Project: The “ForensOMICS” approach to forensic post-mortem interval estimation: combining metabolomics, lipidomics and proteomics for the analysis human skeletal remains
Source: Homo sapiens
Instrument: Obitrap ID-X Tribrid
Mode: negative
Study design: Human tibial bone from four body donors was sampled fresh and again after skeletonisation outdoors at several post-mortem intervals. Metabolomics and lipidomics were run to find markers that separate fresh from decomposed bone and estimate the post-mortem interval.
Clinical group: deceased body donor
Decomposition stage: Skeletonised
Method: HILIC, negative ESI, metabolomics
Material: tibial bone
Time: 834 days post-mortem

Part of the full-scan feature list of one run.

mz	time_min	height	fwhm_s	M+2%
1075.648	4.69	4.1e4	9	-
1025.674	4.69	2.8e4	7	-
612.298	4.69	2.4e4	10	-
445.305	4.70	1.0e5	6	-
559.518	4.70	4.1e4	9	-
496.303	4.70	3.1e4	6	-
1091.686	4.70	2.9e4	6	-
1009.687	4.70	2.7e4	5	-
1079.652	4.71	1.1e5	10	-
542.292	4.71	4.8e4	5	-
1049.631	4.71	3.9e4	6	-
354.029	4.71	2.4e4	13	-
656.823	4.72	4.9e4	169	-
1076.649	4.73	2.7e4	10	-
445.258	4.74	1.1e5	65	-
1080.655	4.74	1.0e5	7	41
1063.663	4.74	8.3e4	6	-
1177.642	4.74	4.3e4	7	-
1106.671	4.74	2.5e4	9	-
1089.680	4.75	6.2e4	7	-
461.304	4.75	5.6e4	6	-
1119.710	4.75	3.5e4	6	-
605.440	4.76	3.6e4	10	-
715.490	4.77	3.8e4	6	56
1120.713	4.78	2.8e4	7	-
448.848	4.79	2.5e4	17	-
741.528	4.80	6.8e4	7	-
865.532	4.81	5.2e4	7	-
751.556	4.83	1.3e5	7	-
743.526	4.84	3.1e4	5	-
767.542	4.85	1.0e5	9	50
819.543	4.85	2.5e4	6	-
891.548	4.86	8.2e4	7	25
581.503	4.86	4.8e4	6	-
845.558	4.86	4.5e4	8	-
1127.652	4.87	5.0e4	7	-
947.666	4.87	3.6e4	4	-
974.685	4.88	5.1e4	4	-
794.562	4.88	4.4e4	9	-
792.796	4.88	2.9e4	40	-
456.250	4.88	2.6e4	30	-
1137.679	4.88	5.4e4	7	28
957.694	4.88	3.6e4	4	-
779.578	4.88	2.8e4	9	-
1101.635	4.89	7.9e4	6	47
467.303	4.89	4.3e4	16	-
461.361	4.89	3.5e4	6	-
505.330	4.89	2.7e4	7	-
776.550	4.90	6.5e4	6	-
501.393	4.90	5.6e4	7	-
1128.655	4.90	5.2e4	9	44
803.570	4.90	3.6e4	7	-
556.271	4.91	3.9e4	5	-
880.540	4.91	2.6e4	7	-
459.284	4.92	1.2e5	5	-
721.523	4.92	8.1e4	7	-
802.567	4.93	8.2e4	9	-
1111.665	4.93	6.1e4	8	44
510.281	4.93	4.1e4	5	-
717.549	4.93	3.9e4	11	-
844.412	4.93	2.7e4	31	-
545.373	4.93	2.6e4	7	-
756.529	4.94	9.4e4	11	-
879.537	4.94	6.8e4	12	-
558.450	4.94	3.9e4	5	-
646.477	4.95	5.7e4	10	-
575.346	4.95	3.0e4	4	-
722.527	4.96	4.7e4	6	-
607.419	4.97	3.3e4	10	-
784.518	4.97	2.9e4	6	-
719.484	4.98	1.3e5	7	-
1104.699	4.98	5.2e4	7	-
1053.617	4.98	4.8e4	6	63
824.562	4.98	2.6e4	6	-
653.509	4.99	9.8e4	7	-
1081.640	4.99	3.1e4	9	-
1120.688	4.99	2.4e4	7	-
1094.671	5.00	1.2e5	8	35
1093.668	5.00	1.1e5	8	-
1077.680	5.00	1.1e5	10	-
1191.658	5.00	7.3e4	6	30
720.488	5.00	5.1e4	6	-
693.530	5.00	3.4e4	6	-
1035.701	5.00	2.5e4	5	-
1103.697	5.02	6.4e4	8	-
584.466	5.03	4.4e4	7	-
626.534	5.03	2.8e4	6	-
1009.688	5.04	3.4e4	5	-
672.414	5.06	3.3e4	7	-
689.403	5.06	2.8e4	6	-
537.898	5.06	2.5e4	16	-
1025.700	5.07	2.9e4	7	-
411.382	5.08	8.2e4	30	-
524.363	5.08	3.3e4	6	-
789.572	5.08	2.5e4	16	-
545.419	5.09	4.5e4	8	-
458.420	5.09	2.7e4	10	-
790.566	5.10	1.1e5	9	-
787.475	5.12	2.4e4	10	-
868.539	5.13	3.6e4	6	-
863.538	5.13	3.3e4	6	-
646.854	5.13	3.0e4	17	-
791.569	5.14	7.1e4	8	-
730.826	5.14	3.2e4	12	-
579.497	5.14	3.0e4	12	-
1143.671	5.14	2.7e4	7	-
650.461	5.16	7.5e4	6	-
705.549	5.16	6.9e4	8	-
895.556	5.16	4.0e4	11	-
667.452	5.16	2.5e4	6	-
465.429	5.17	1.3e5	10	-
499.414	5.17	4.5e4	25	-
640.433	5.17	4.4e4	3	-
754.565	5.17	4.2e4	9	-
1025.751	5.17	2.4e4	5	-
821.549	5.17	4.2e4	10	-
813.491	5.17	3.7e4	13	-
1142.671	5.17	3.3e4	8	-
1151.697	5.17	2.9e4	4	-
1118.654	5.17	2.5e4	9	-
867.183	5.18	9.6e4	6	88
822.602	5.18	4.9e4	9	-
715.489	5.18	4.1e4	5	-
991.189	5.18	4.1e4	6	65
877.496	5.18	3.6e4	7	-
651.466	5.18	3.5e4	6	-
725.518	5.18	3.2e4	6	-
706.552	5.18	3.1e4	10	-
1115.653	5.20	1.1e5	7	42
1125.681	5.20	8.4e4	8	-
894.555	5.20	6.2e4	12	-
811.492	5.20	4.2e4	9	-
889.554	5.21	6.8e4	11	-
821.597	5.21	6.7e4	11	-
566.477	5.21	4.2e4	6	-
718.794	5.22	2.4e4	11	-
839.494	5.23	2.9e4	7	-
825.584	5.23	2.7e4	6	-
792.796	5.25	2.5e4	12	-
377.299	5.25	2.4e4	11	-
491.445	5.26	1.1e5	8	-
1039.690	5.26	1.3e5	7	77
1067.634	5.26	8.1e4	7	61
505.330	5.26	5.9e4	6	-
871.579	5.26	4.7e4	12	-
977.697	5.26	4.0e4	6	-
1066.709	5.26	2.9e4	5	-
1137.680	5.26	2.7e4	12	-
512.876	5.26	2.5e4	6	-
460.328	5.27	2.7e4	8	-
495.301	5.28	3.4e4	7	54
1089.660	5.29	6.6e4	7	-
803.588	5.30	1.2e5	9	-
1081.667	5.30	1.1e5	8	64
459.325	5.30	7.9e4	7	-
1064.647	5.30	7.4e4	6	-
787.519	5.30	6.8e4	6	-
793.559	5.30	6.0e4	7	-
1016.676	5.30	4.6e4	7	-
1095.663	5.30	3.8e4	8	-
1103.692	5.30	3.5e4	8	-
1091.693	5.31	9.0e4	7	-
1108.686	5.31	3.5e4	6	-
917.565	5.31	3.0e4	10	-
598.458	5.32	2.6e4	6	-
1053.616	5.32	3.0e4	7	-
1063.645	5.33	1.0e5	6	-
809.514	5.33	3.8e4	9	-
820.580	5.33	2.7e4	10	-
1084.670	5.34	3.0e4	7	-
1179.732	5.34	2.7e4	7	-
582.819	5.34	2.4e4	30	-
444.889	5.35	2.8e4	34	-
584.823	5.35	2.7e4	35	-
549.450	5.38	7.0e4	6	-
621.435	5.38	5.2e4	6	-
877.553	5.39	5.0e4	6	-
503.445	5.39	3.2e4	5	-
646.478	5.39	3.0e4	8	-
903.570	5.39	8.2e4	8	-
1039.763	5.39	4.0e4	9	-
865.497	5.39	3.8e4	6	-
1085.915	5.39	3.4e4	6	-
801.490	5.39	2.5e4	6	-
810.519	5.39	2.4e4	6	-
719.565	5.40	1.0e5	6	17
1189.751	5.40	7.6e4	6	-
510.879	5.40	6.1e4	145	-
825.508	5.40	4.9e4	7	-
556.878	5.40	3.5e4	81	-
957.652	5.40	3.1e4	9	-
857.564	5.40	3.0e4	9	-
828.509	5.41	3.3e4	8	-
799.492	5.41	2.9e4	6	-
835.613	5.43	9.8e4	10	-
1191.765	5.43	8.1e4	6	-
891.510	5.43	5.2e4	6	-
612.438	5.44	6.1e4	10	-
827.506	5.44	5.6e4	8	-
639.456	5.44	4.2e4	10	-
